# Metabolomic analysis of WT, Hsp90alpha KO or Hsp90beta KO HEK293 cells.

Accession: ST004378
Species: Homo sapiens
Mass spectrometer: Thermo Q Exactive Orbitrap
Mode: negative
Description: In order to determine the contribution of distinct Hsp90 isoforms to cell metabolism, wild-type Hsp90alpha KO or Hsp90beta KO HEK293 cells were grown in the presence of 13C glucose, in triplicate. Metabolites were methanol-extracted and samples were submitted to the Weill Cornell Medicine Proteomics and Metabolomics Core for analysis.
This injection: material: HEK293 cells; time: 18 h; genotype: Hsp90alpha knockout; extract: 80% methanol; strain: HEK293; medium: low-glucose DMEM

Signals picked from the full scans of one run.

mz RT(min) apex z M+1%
144.067 11.64 6.0e5 - -
170.046 11.64 5.0e5 - -
188.056 11.66 3.3e7 1 8
130.087 11.66 1.4e6 1 9
601.108 11.66 1.1e6 1 21
607.134 11.66 1.1e6 1 27
239.090 11.66 8.9e5 - -
87.009 11.66 8.5e5 - -
303.059 11.66 7.7e5 - -
157.123 11.66 4.9e5 - -
489.113 11.66 4.8e5 1 20
261.073 11.68 9.0e6 1 12
243.062 11.68 8.3e5 1 12
145.051 11.68 7.7e5 - -
474.149 11.70 9.2e5 1 14
162.041 11.72 1.1e6 - -
129.056 11.72 9.4e5 1 9
116.072 11.72 8.4e5 - -
138.020 11.74 4.0e6 - -
308.099 11.74 4.9e5 - -
314.119 11.76 1.7e6 1 11
101.024 11.76 8.5e5 - -
522.116 11.78 1.0e6 1 20
237.055 11.80 1.3e6 1 9
129.056 11.80 9.1e5 - -
88.004 11.80 8.3e5 - -
75.009 11.80 7.6e5 - -
233.078 11.80 6.6e5 1 14
207.045 11.80 6.4e5 - -
258.038 11.80 6.2e5 - -
112.986 11.82 1.8e6 - -
130.087 11.82 1.3e6 - -
243.042 11.82 8.1e5 1 10
465.110 11.82 6.7e5 1 19
443.128 11.84 8.6e5 1 19
221.060 11.86 4.1e7 1 8
396.084 11.86 1.4e6 1 9
224.070 11.86 7.7e5 1 6
393.074 11.86 5.5e5 1 17
174.017 11.88 3.6e6 - -
171.007 11.88 1.5e6 1 7
130.087 11.88 1.2e6 - -
101.024 11.88 9.0e5 - -
432.096 11.92 1.8e6 1 15
253.050 11.92 4.9e5 1 14
349.065 11.94 7.5e5 1 10
78.959 11.96 3.5e6 - -
156.030 11.96 1.0e6 1 8
174.047 11.98 9.2e5 - -
174.030 11.98 5.5e5 - -
174.034 12.00 1.4e6 - -
175.038 12.00 7.8e5 - -
385.077 12.02 2.0e6 1 11
114.020 12.02 1.5e6 1 6
349.089 12.02 6.2e5 1 15
174.041 12.04 2.0e8 1 7
210.029 12.04 9.8e7 1 5
96.970 12.04 1.3e7 - -
421.064 12.04 9.9e6 1 7
78.959 12.04 6.5e6 - -
130.051 12.04 3.6e6 - -
146.046 12.04 2.3e6 - -
632.106 12.04 2.1e6 1 17
120.981 12.04 1.1e6 - -
843.154 12.04 8.5e5 1 24
289.995 12.04 8.2e5 - -
273.038 12.04 7.6e5 1 11
232.010 12.04 5.8e5 - -
192.018 12.06 8.4e6 1 5
177.040 12.06 1.6e6 - -
156.030 12.06 1.1e6 - -
211.026 12.06 1.0e6 - -
118.051 12.06 8.8e5 - -
88.040 12.06 8.6e5 - -
323.029 12.08 7.6e5 1 14
138.020 12.10 4.0e6 - -
328.045 12.10 6.5e5 1 13
130.087 12.12 1.1e6 - -
203.067 12.14 7.2e5 1 10
637.064 12.14 5.8e5 1 21
426.022 12.16 9.4e6 1 12
347.049 12.16 7.7e5 - -
75.009 12.16 7.2e5 - -
431.039 12.18 2.6e6 - -
333.059 12.18 9.2e5 1 10
606.077 12.20 8.5e6 1 20
617.117 12.20 1.1e6 1 15
519.041 12.20 8.1e5 1 10
305.042 12.20 6.3e5 1 29
429.032 12.20 5.6e5 - -
611.096 12.22 3.2e6 - -
612.100 12.22 2.1e6 1 25
302.534 12.22 1.9e6 2 21
172.001 12.22 1.1e6 - -
194.013 12.22 9.9e5 - -
609.087 12.22 8.3e5 1 48
389.133 12.22 5.8e5 1 9
308.005 12.24 3.5e6 1 5
269.978 12.24 1.3e6 - -
305.544 12.24 5.1e5 2 35
